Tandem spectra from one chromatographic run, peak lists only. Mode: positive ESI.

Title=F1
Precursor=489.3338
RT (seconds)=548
120.9705  9
127.8806  6
136.9669  8
176.8903  8
236.1481  9
248.8695  11
263.1693  6
287.9270  8
309.0947  8
351.1268  5
353.9143  9
360.1643  9
361.1697  9
362.2977  7
364.1600  6
364.9504  13
379.9675  7
405.1612  7
408.2758  6
409.8456  7
418.8633  8
419.1811  8
427.1644  12
442.2010  10
443.1892  8
469.3350  7
482.4942  6
489.3386  100

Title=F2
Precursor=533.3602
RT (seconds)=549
177.0279  10
226.1605  6
263.8606  10
272.8849  4
306.9570  8
307.2465  10
309.9490  9
318.8592  9
331.8319  10
332.9531  7
355.1735  13
369.1254  8
399.1428  5
409.8174  5
417.8986  9
420.0413  13
423.2084  6
427.3289  9
432.9465  11
441.7868  6
450.7671  9
466.4850  7
468.0338  6
468.1414  9
504.7338  7
530.7247  5
533.3639  100

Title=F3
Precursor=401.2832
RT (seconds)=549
115.9655  12
123.0082  8
173.0756  12
193.9590  8
204.9763  8
224.9828  9
271.9225  10
276.8940  12
305.9815  15
315.9836  11
318.8772  12
325.0046  10
326.9737  13
335.8646  10
341.2292  10
345.1964  9
356.6904  12
356.8557  9
357.9985  9
359.8622  8
367.9983  18
368.9993  13
378.0012  11
393.9787  12
399.2084  10
399.2740  9
399.3217  9
401.2858  100

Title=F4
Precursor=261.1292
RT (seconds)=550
80.9787  8
135.0058  8
145.0125  8
193.0068  6
203.1369  7
204.1395  6
215.0820  5
216.9189  7
218.9667  7
223.0793  6
227.1073  9
259.2870  8
261.1299  100

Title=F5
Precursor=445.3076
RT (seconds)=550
151.0928  14
202.0209  10
214.9098  14
226.9453  8
306.1765  5
344.9561  12
353.9331  13
356.8896  11
359.0435  11
362.0363  10
376.0633  11
377.2027  14
377.8794  7
377.9220  7
385.8832  8
396.4793  12
404.0964  14
405.1493  9
423.2154  11
426.3257  16
445.3139  100

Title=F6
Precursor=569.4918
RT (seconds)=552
170.1546  100
171.1540  19
184.0687  24
212.1992  11
213.1923  13
261.9471  12
262.9207  11
269.9308  13
277.0894  10
284.8487  9
339.1699  10
339.2968  30
340.3073  14
407.0743  14
416.9431  12
428.9803  9
440.8962  15
471.0871  9
497.8628  9
502.7952  12
507.1377  10
511.2379  9
519.2745  10
519.8824  11
528.0368  14
538.2982  10
544.9028  16
569.4951  49

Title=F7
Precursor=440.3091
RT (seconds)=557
98.9841  11
173.0192  19
240.9709  11
249.9316  12
270.9452  13
299.2916  10
307.8920  11
314.2452  10
328.9233  15
356.1040  14
370.9130  11
373.7971  13
373.8894  10
380.2582  10
381.1902  13
394.6582  10
397.2695  100
397.4108  12
398.2753  12
399.1465  11
400.1929  13
405.2851  9
422.2547  9
422.2965  19
423.3017  17
437.3718  10
438.7893  12
440.3123  53

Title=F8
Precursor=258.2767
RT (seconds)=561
117.0883  8
124.8648  6
149.0351  6
170.9457  7
173.9512  11
175.0343  7
177.0226  8
190.0431  7
190.1693  9
201.1279  7
202.1594  9
205.9975  6
215.0614  8
231.1167  10
231.9070  9
237.2197  6
239.1055  9
258.2789  100

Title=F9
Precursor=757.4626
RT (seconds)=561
184.0767  6
263.8767  6
379.1918  6
396.9429  8
420.2247  5
431.0890  8
461.3452  4
466.8417  5
473.0370  5
477.7277  4
527.9131  5
560.9539  6
569.8458  5
622.1460  6
635.0744  4
644.0029  5
654.6730  5
666.9564  4
695.9655  5
696.9844  6
697.1315  4
699.7456  4
699.7877  5
700.8147  5
714.9790  5
752.4017  5
754.3049  4
757.4675  100

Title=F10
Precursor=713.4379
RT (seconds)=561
139.1086  3
219.1728  3
282.8368  3
301.1995  3
312.2411  5
318.9017  4
325.2126  3
333.0183  3
345.8918  3
347.8748  4
382.9803  3
420.8042  4
428.9224  3
446.9510  3
494.2766  3
534.9924  3
562.9778  3
577.5729  3
608.9429  3
627.7930  5
636.2485  3
641.6212  4
643.4575  3
644.0024  4
649.1343  3
651.9973  3
711.4716  3
713.4418  100

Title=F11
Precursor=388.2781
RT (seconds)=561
101.9474  7
105.9548  16
132.9578  19
140.9220  14
170.9222  14
172.9970  16
179.0647  9
191.1806  9
192.9873  21
200.0990  7
205.0646  20
222.9395  20
229.9231  13
237.1063  10
287.8965  11
294.8948  12
303.3690  14
306.1136  13
319.1399  16
329.9529  10
333.1600  7
368.2196  18
371.1891  14
371.2351  14
375.9473  10
386.2662  9
386.3171  14
388.2800  100

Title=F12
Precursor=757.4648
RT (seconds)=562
132.9647  6
236.9317  5
250.9112  8
293.8943  11
319.9225  6
323.9362  7
336.9267  5
343.2209  7
359.1979  6
361.9415  8
382.8786  8
421.8828  7
422.8521  8
424.9419  6
474.8698  5
476.8625  5
477.8539  5
508.4560  8
509.0261  5
548.0850  6
584.8563  6
607.8139  6
676.7163  6
681.9086  6
692.8818  6
695.3304  7
748.7836  5
757.4708  100

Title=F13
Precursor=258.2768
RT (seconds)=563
102.0881  7
140.9148  4
142.9753  6
142.9991  7
188.1738  7
192.0208  6
195.0773  8
198.9323  9
203.1793  6
204.9049  7
218.1545  5
219.0461  5
220.7814  4
240.2608  5
254.8767  6
256.1779  9
256.2639  9
258.2794  100

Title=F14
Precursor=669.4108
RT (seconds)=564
199.0924  3
251.1854  4
286.9112  4
331.1651  4
359.2091  4
359.2582  4
360.8896  3
364.0497  3
403.2324  3
416.8981  3
418.9079  4
423.8388  3
532.9365  3
557.2831  3
569.3944  3
577.7784  3
579.1091  4
584.9475  4
595.0896  3
619.6614  3
620.9600  3
622.0154  3
623.0298  3
631.5634  4
635.9121  4
666.4064  4
667.6389  3
669.4179  100

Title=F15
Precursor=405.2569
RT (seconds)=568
115.9583  7
132.9968  9
135.0034  8
158.0526  6
247.9660  5
264.2781  8
288.2072  5
296.1949  7
298.8385  7
312.9906  8
313.2054  6
334.9532  8
335.1755  6
342.2371  6
356.2393  6
385.1523  8
387.1699  7
403.2565  5
405.2605  100

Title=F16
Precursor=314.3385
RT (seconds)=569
129.1259  11
158.9170  9
215.9964  8
229.1632  9
256.9398  8
273.1906  5
273.9279  6
279.1337  6
282.1978  8
291.2017  9
299.2614  6
300.1814  9
302.9185  5
309.9698  7
310.1170  6
310.9622  8
312.1425  4
312.3273  14
314.3416  100

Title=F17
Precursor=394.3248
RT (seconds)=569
107.0062  15
178.8889  13
224.9349  14
244.9260  18
247.9339  20
247.9973  22
251.9241  14
260.9171  13
273.1741  22
293.1782  15
328.9952  24
329.1219  20
329.2374  14
337.4200  16
339.9927  18
340.7182  21
347.1958  16
349.0041  25
350.1576  15
353.1246  14
355.9576  16
360.0130  15
360.0508  17
372.9664  21
373.8510  13
375.2915  16
391.2575  14
394.3278  100

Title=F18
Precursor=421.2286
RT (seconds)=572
160.9380  12
221.0507  9
233.1543  14
260.1109  11
272.9966  10
281.9004  10
295.1949  14
298.8932  9
313.2019  11
319.1328  12
321.1373  15
322.1512  11
323.0949  13
335.1864  11
339.2650  11
340.1821  13
341.2637  10
377.9914  9
378.0495  10
378.9361  11
380.9106  9
388.4676  13
400.4877  13
401.1610  10
402.3498  13
405.1931  11
419.2869  13
421.2317  100

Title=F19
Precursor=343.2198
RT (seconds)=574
105.0350  43
106.0387  10
161.9596  7
163.0124  4
163.0750  100
164.0793  11
165.0771  4
200.1328  8
202.8447  8
214.9184  6
245.0630  5
260.9075  7
277.0561  9
287.0663  5
297.1855  5
301.2374  9
309.1330  7
313.0926  4
323.2272  6
341.2032  9
341.2694  6
343.2227  16

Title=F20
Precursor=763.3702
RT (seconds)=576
144.0601  11
162.0533  11
180.0674  13
221.0625  13
273.0425  12
305.0559  14
314.2311  12
321.1445  17
322.1451  14
355.1282  13
366.1297  11
366.9718  13
371.1653  11
371.3539  10
421.1901  16
421.2316  100
422.2367  28
439.9144  11
473.9897  10
497.1344  12
518.0912  13
523.9058  11
602.0381  12
617.8544  12
622.8658  10
635.0441  10
695.9863  10
736.0887  10

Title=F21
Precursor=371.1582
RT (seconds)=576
109.1019  11
120.9726  13
147.1243  16
174.9579  13
180.1769  12
222.1853  13
229.9202  12
247.9314  13
250.9867  11
290.9877  11
307.9513  13
316.0824  16
323.1700  12
330.9921  28
333.7704  15
335.2592  14
335.2860  17
339.9985  15
347.0252  14
349.1230  15
353.3302  12
354.3373  13
358.0144  14
360.0136  14
361.0181  13
361.1883  12
363.6814  12
371.1609  100

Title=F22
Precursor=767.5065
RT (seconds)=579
288.9239  10
392.1122  8
406.0949  7
421.2329  10
474.8350  9
509.2326  9
519.8231  7
553.8588  11
561.1518  8
564.7074  12
580.2592  7
602.0232  8
618.0276  10
623.0150  8
629.5944  9
656.3238  8
667.0951  13
676.1313  10
676.6903  7
702.0111  10
704.5339  8
720.9301  10
726.9757  10
727.9580  12
729.0485  8
730.0107  7
765.7994  7
767.5114  100

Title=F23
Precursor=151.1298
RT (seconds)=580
106.0642  2
118.0660  2
120.0812  12
121.0871  2
122.0951  2
134.0962  38
135.1044  100
136.1086  8
148.1118  3
151.1301  24

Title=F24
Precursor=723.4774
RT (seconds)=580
235.1063  6
365.1327  7
366.1526  6
367.1663  7
371.1598  8
377.2024  7
396.3206  9
412.2987  7
423.1467  7
466.9534  7
475.1343  6
491.8900  7
516.8417  6
540.3917  6
548.8352  8
568.8531  6
579.8805  6
617.1572  9
635.1245  6
642.1052  6
644.0167  6
663.0200  9
667.3624  8
684.3949  8
686.9537  8
691.4365  8
720.4279  7
723.4830  100

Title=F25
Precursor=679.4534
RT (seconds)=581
219.1757  5
256.9685  7
326.8404  7
329.9167  6
340.9166  6
365.1356  10
366.1335  5
371.1574  11
378.9206  8
380.9106  7
444.1615  7
499.2223  7
531.4445  7
542.8418  6
571.1577  6
591.7928  5
598.7559  6
602.0134  6
611.7355  6
617.4885  6
618.8442  5
643.1091  6
655.3758  8
656.0332  8
656.8083  6
660.1380  5
662.3488  5
679.4568  100

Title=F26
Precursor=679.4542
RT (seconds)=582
200.9472  5
211.0496  5
280.1853  4
281.2891  6
344.2575  7
365.1379  24
366.1296  5
377.9525  6
396.3402  5
408.9513  4
450.8427  5
478.8069  5
524.3658  5
525.1135  4
540.7523  5
542.1602  5
570.0117  7
585.1736  5
591.8168  4
607.1219  4
614.4357  7
618.2104  4
632.3887  6
633.8810  6
661.4832  6
676.0275  4
677.3605  5
679.4586  100

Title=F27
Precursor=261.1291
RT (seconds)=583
116.0547  11
135.0565  11
179.9712  9
182.9012  5
185.1420  10
192.9928  10
203.1389  9
211.9730  7
222.1895  9
236.9377  7
258.0319  4
259.2816  25
261.1311  100

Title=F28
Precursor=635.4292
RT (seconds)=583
220.1342  6
244.9758  4
264.2755  5
282.2846  4
287.1640  4
340.8356  6
361.1050  4
362.9189  5
365.1402  4
371.1544  3
382.8784  4
499.7870  3
501.1805  4
507.7425  3
522.7766  4
543.2869  4
554.9504  3
558.9192  3
570.1923  4
575.5416  6
586.8550  4
592.6499  5
619.5919  3
629.7739  4
632.1785  4
632.2986  3
633.4702  4
635.4329  100

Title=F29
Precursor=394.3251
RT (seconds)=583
150.0304  14
173.0805  13
183.0143  12
220.1904  12
224.9080  10
229.0246  11
245.9580  14
250.9362  10
269.9403  12
290.9299  10
308.9894  11
314.0123  10
320.9912  12
328.2090  15
332.9818  13
339.1549  11
347.8858  12
347.9989  16
350.3289  11
350.9922  13
359.8770  14
363.9508  13
364.0648  11
376.0629  12
382.0493  14
389.2287  12
392.3102  58
394.3281  100

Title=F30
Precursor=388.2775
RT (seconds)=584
149.0229  11
178.8859  9
184.9444  7
196.9220  7
198.8790  7
206.9268  9
232.8352  11
240.9955  9
265.0851  8
288.7141  11
291.9662  10
293.8293  10
304.9690  7
313.9806  12
326.2649  8
327.2326  6
342.0823  9
347.8635  7
349.1453  7
349.1825  7
357.9089  10
362.2822  9
373.9625  8
388.2802  100

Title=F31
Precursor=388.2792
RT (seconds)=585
149.0286  12
220.8583  10
224.9438  10
234.9354  9
239.1639  5
247.9283  12
250.9079  11
253.9180  7
258.9086  17
265.2751  11
271.9354  11
299.1787  9
304.9725  8
307.9269  8
340.2150  8
340.3435  5
343.4162  12
345.2775  8
355.4358  8
360.2773  8
361.2867  7
385.2967  6
386.1801  11
388.2802  100

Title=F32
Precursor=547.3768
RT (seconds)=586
104.1007  6
107.9781  4
146.9119  4
175.0369  5
184.0849  5
220.8710  5
221.0299  5
221.1305  7
258.9150  4
300.8958  7
302.9704  4
341.9241  7
348.2869  4
362.9303  6
364.8513  6
377.0671  6
385.1522  5
430.1184  4
430.8410  6
462.8425  5
466.7384  6
478.3586  6
484.8180  5
494.1879  5
499.3022  5
503.3528  5
524.8719  8
547.3775  100

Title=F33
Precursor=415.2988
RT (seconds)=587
183.0143  14
184.0713  13
207.1388  11
226.9512  13
272.9735  10
276.2186  5
279.0506  9
296.1914  11
329.2410  8
333.1308  9
336.2146  8
336.9485  11
337.1641  10
338.2101  5
348.9855  9
350.8842  12
351.1564  9
366.9604  10
372.0676  11
372.1789  12
373.1932  8
380.0060  6
395.3267  9
397.0142  7
412.9496  5
413.2772  11
415.3018  100

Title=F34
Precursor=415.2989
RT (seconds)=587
202.8561  6
230.9896  8
232.9447  4
234.9263  5
264.9252  4
271.8961  6
276.3345  7
282.9305  3
282.9874  6
313.2054  5
327.0851  5
336.1563  3
343.0255  7
347.1625  5
349.0414  6
351.1478  6
369.1520  3
372.1675  5
376.9204  4
384.4183  5
388.1577  5
390.8916  5
397.0023  4
401.6873  7
402.4935  7
410.8937  3
413.3987  3
415.3032  100

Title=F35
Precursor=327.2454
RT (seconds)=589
164.0407  7
173.9774  7
185.0257  7
216.1047  12
216.9159  6
240.8876  5
247.9597  9
267.2692  7
285.2855  6
286.3056  9
288.1431  5
290.8996  8
307.1836  6
310.3029  9
319.1968  5
323.8574  5
325.3419  7
327.2488  100

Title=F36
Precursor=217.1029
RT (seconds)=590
170.9665  7
171.0992  8
174.9895  7
186.1047  6
192.0209  6
195.1165  11
209.0106  9
217.1037  100

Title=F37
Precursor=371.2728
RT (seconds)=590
151.0047  5
201.8511  6
219.1050  4
229.9231  6
232.9259  5
244.9260  4
256.9079  6
276.9833  4
279.1504  4
282.2781  7
283.2597  10
297.9924  5
311.1097  5
328.2091  5
331.0044  5
335.2848  5
336.2147  4
358.0258  6
362.2145  5
369.2285  4
371.2759  100

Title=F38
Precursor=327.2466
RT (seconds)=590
117.0711  11
139.1486  10
149.1274  8
166.9594  13
184.9472  11
185.0230  7
187.9146  5
218.9577  12
232.9447  11
234.9324  9
246.9673  11
261.1294  11
267.2691  11
269.0290  10
274.0861  9
283.1448  8
285.2686  9
285.9547  12
286.3018  16
303.1611  11
303.2824  13
308.9406  9
325.2018  9
325.2664  7
327.2486  100

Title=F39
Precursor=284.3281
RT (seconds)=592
121.1040  9
152.1464  11
161.9722  7
167.1368  7
170.1918  7
199.9385  9
215.1956  7
236.9254  11
243.1724  8
244.0981  6
247.2487  8
260.1654  12
265.2588  7
275.1512  10
275.8846  7
284.3300  100

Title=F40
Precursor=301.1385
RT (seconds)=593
93.0707  7
98.0587  8
135.1167  5
139.0077  7
146.9336  6
156.0374  9
158.9245  6
166.1733  7
168.0050  7
175.0474  7
186.9418  8
190.9082  7
206.1575  8
213.1249  6
222.1853  8
234.9232  5
239.9308  6
245.0759  5
257.1407  7
258.2525  8
258.2817  15
263.1787  9
269.9306  9
279.1469  7
299.1168  10
299.1718  5
299.2063  9
301.1397  100

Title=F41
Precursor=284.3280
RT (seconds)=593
95.0840  13
117.0904  12
130.0570  10
147.1218  5
169.1238  8
184.9688  8
186.9146  9
202.8589  6
226.9781  9
230.0226  11
241.8955  11
243.8836  10
257.1481  11
262.9334  10
267.2365  6
270.0352  12
284.3291  100

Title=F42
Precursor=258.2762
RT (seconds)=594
124.1120  13
145.1179  18
161.1325  15
174.9869  14
178.9768  7
197.0058  9
200.9473  21
210.9659  13
217.1562  9
218.9342  15
220.8909  11
229.9532  10
241.1470  12
254.9593  18
256.2480  15
258.2797  100

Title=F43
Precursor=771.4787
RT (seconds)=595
116.0526  12
134.9988  14
148.9816  13
175.0316  11
226.9452  10
344.0251  17
360.9010  9
364.1294  14
391.1945  12
433.0333  9
506.9716  14
524.9632  11
570.2115  11
596.8290  12
658.5487  13
664.9636  12
684.8219  15
687.8981  10
700.9358  8
705.3899  9
706.9712  11
711.1578  8
724.9863  15
729.4032  9
747.9830  9
750.0474  11
769.5308  14
771.4841  100

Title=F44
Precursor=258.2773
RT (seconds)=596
97.9937  14
123.1229  10
124.9893  16
153.0020  13
157.0858  12
162.9185  15
193.0011  10
195.9319  16
212.1180  15
213.0727  12
230.0982  10
232.9356  7
237.1400  12
240.2733  14
240.9586  16
242.1649  13
256.2639  11
256.3054  9
258.2777  100

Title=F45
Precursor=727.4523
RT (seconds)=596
111.0437  11
142.0583  6
166.0887  6
172.1186  7
189.0266  9
208.2057  8
291.1508  8
301.1373  7
380.8679  6
403.8202  6
456.0854  7
456.7529  8
523.9378  7
533.0654  10
533.1113  7
535.8121  7
549.1105  8
555.0914  9
558.2233  8
561.0623  6
583.9758  11
637.9565  9
679.7484  7
686.9747  7
704.0059  9
707.9930  8
723.4868  7
727.4552  100

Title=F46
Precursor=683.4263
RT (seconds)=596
185.1042  11
226.9422  11
245.0039  12
277.1125  12
294.9427  9
311.1343  8
392.3015  10
414.9702  7
425.2291  8
431.9903  8
476.8364  9
478.8507  8
493.5203  7
557.8848  12
558.2986  9
597.3008  8
599.3893  7
602.3896  7
612.8979  8
618.8493  8
621.8433  7
629.2949  8
640.9106  10
644.0000  15
648.3790  12
654.1181  8
667.9282  9
683.4321  100

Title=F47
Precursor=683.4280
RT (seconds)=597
200.0933  10
242.8498  11
270.9779  11
365.1326  10
368.0973  8
377.4034  11
404.9406  9
406.2914  10
420.2327  9
435.2185  12
458.8393  8
465.2132  8
493.1001  9
496.7528  11
506.8640  9
521.1034  7
571.0577  7
572.8282  11
577.6923  9
592.1753  9
599.3354  10
627.8028  11
634.8485  11
643.9996  15
680.5837  8
681.2537  9
681.5446  9
683.4316  100

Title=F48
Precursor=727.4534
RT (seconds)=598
149.1297  4
201.9329  4
214.9154  4
226.9450  4
236.1693  5
271.9156  4
388.9185  4
392.8887  6
409.0598  3
463.2448  4
481.7944  4
484.7914  3
518.9020  5
540.1137  6
576.1957  4
582.0003  3
590.5585  4
616.7711  4
620.0226  5
622.0313  4
635.2494  4
642.3619  10
650.9909  4
662.8401  3
673.0965  4
705.9815  5
721.9773  4
727.4567  100

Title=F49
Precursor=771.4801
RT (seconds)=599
153.0683  4
199.1007  6
328.9123  4
339.2281  4
463.2491  6
469.1274  5
488.4529  3
494.5726  5
507.2849  6
515.8600  5
520.8669  5
561.2315  5
622.8605  4
638.9315  5
645.3667  4
654.8201  4
656.8588  4
667.9945  6
678.8400  5
683.6813  4
686.4160  4
701.0986  4
701.9405  5
745.7743  4
749.2186  3
758.7601  4
769.2393  3
771.4830  100

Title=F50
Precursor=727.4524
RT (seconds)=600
135.0080  3
199.0923  3
205.1300  2
243.1258  3
332.9491  2
343.9215  2
385.1599  2
391.2022  3
392.3210  3
420.4489  3
527.1722  3
552.9736  3
589.1183  2
605.7888  3
607.8085  4
618.7697  3
622.0265  4
634.8283  2
639.3946  3
641.3505  2
644.3510  2
673.8197  3
683.9990  3
686.0721  3
719.5411  2
725.5219  2
725.8168  2
727.4577  100

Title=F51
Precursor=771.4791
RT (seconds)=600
232.0645  5
271.1465  5
322.9266  4
334.2723  5
364.1710  5
416.1871  5
419.2214  5
431.2789  6
436.7933  5
442.8285  5
487.8682  4
503.8707  4
504.8674  6
551.9352  4
566.5247  4
619.6958  6
644.0075  4
674.3157  7
678.9542  6
686.7969  6
688.1484  6
702.9444  4
719.3008  5
723.7754  4
743.8843  4
768.5166  4
769.6149  4
771.4821  100

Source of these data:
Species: Streptococcus oralis
MS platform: maXis
Preparation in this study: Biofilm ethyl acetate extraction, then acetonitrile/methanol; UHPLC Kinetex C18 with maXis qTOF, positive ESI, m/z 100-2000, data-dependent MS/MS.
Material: biofilm extract
Project: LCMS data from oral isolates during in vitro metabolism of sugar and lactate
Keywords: oral bacteria
